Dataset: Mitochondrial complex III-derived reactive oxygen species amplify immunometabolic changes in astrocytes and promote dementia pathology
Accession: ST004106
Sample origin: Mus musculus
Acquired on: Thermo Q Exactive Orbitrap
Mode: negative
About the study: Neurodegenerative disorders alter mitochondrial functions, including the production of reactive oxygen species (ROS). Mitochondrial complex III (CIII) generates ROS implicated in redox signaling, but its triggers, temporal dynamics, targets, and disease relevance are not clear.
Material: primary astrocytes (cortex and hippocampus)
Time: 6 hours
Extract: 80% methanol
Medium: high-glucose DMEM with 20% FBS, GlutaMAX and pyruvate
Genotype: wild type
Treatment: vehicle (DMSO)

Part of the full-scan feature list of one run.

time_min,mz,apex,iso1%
14.71,282.479,2.4e5,-
14.71,300.458,1.7e5,21
14.71,191.007,1.4e5,-
14.71,242.985,7.3e4,-
14.71,699.899,6.8e4,-
14.71,623.905,4.4e4,-
14.71,260.475,4.1e4,-
14.73,402.010,1.1e5,-
14.73,252.469,4.0e4,-
14.73,269.458,3.6e4,-
14.75,372.970,3.4e5,13
14.75,184.954,1.4e5,-
14.75,371.974,8.9e4,-
14.75,170.997,7.4e4,-
14.75,291.027,6.2e4,-
14.75,217.016,5.9e4,-
14.75,450.948,3.7e4,-
14.77,290.945,1.3e5,-
14.77,141.019,9.7e4,-
14.77,114.936,7.0e4,-
14.77,173.082,5.1e4,-
14.77,585.949,4.9e4,-
14.77,216.013,3.9e4,-
14.77,355.000,3.7e4,-
14.79,310.978,8.8e4,-
14.79,169.999,5.0e4,-
14.79,213.001,4.9e4,-
14.82,293.997,2.1e5,-
14.82,190.951,8.8e4,-
14.82,138.031,6.0e4,-
14.82,255.000,5.7e4,-
14.82,229.020,4.8e4,-
14.82,392.956,4.1e4,-
14.82,120.057,3.7e4,-
14.84,310.966,2.0e5,19
14.84,408.942,1.0e5,-
14.84,506.919,4.2e4,-
14.86,122.025,4.5e5,-
14.86,202.026,4.0e5,-
14.86,332.948,9.7e4,-
14.88,191.090,9.5e4,-
14.88,430.924,6.8e4,-
14.88,258.926,4.1e4,-
14.90,85.029,3.6e5,-
14.92,412.869,1.3e5,-
14.92,268.997,1.2e5,-
14.92,203.029,7.8e4,-
14.92,412.882,6.1e4,-
14.92,360.970,4.4e4,-
14.92,458.948,3.6e4,-
14.94,217.003,8.4e4,-
14.94,334.880,4.7e4,-
14.99,532.828,4.1e4,-
15.01,225.999,5.6e4,-
15.03,368.999,5.3e4,-
15.03,304.061,4.6e4,-
15.03,204.026,3.9e4,-
15.05,176.936,4.5e5,-
15.05,216.928,4.4e5,-
15.05,292.923,9.6e4,-
15.05,434.851,9.2e4,-
15.05,396.895,6.5e4,-
15.05,358.940,4.6e4,-
15.05,380.922,4.2e4,-
15.05,282.957,3.7e4,-
15.07,314.905,2.0e5,-
15.07,175.025,1.0e5,-
15.07,205.035,8.6e4,-
15.09,356.862,3.6e4,-
15.14,342.966,6.5e4,-
15.16,276.937,2.1e5,-
15.16,260.963,1.7e5,-
15.16,336.887,1.0e5,-
15.16,456.833,4.5e4,-
15.16,432.970,4.1e4,-
15.18,244.997,1.2e5,-
15.18,298.919,1.0e5,-
15.18,410.880,6.1e4,-
15.18,304.188,5.8e4,-
15.20,238.981,3.0e5,13
15.20,422.087,3.0e5,20
15.20,298.931,8.5e4,-
15.22,178.960,1.3e5,-
15.22,320.972,4.8e4,-
15.22,418.878,3.7e4,-
15.24,264.952,8.0e4,-
15.24,276.895,4.1e4,-
15.27,370.020,9.1e4,-
15.27,316.890,3.7e4,-
15.31,464.098,7.7e4,-
15.31,236.902,5.0e4,-
15.31,320.984,4.8e4,-
15.31,175.946,4.4e4,-
15.31,365.031,4.1e4,-
15.33,274.872,1.2e5,-
15.35,254.913,3.0e5,-
15.35,197.895,5.6e4,-
15.40,320.461,6.4e4,33
15.40,176.944,3.7e4,-
15.42,252.924,2.4e5,-
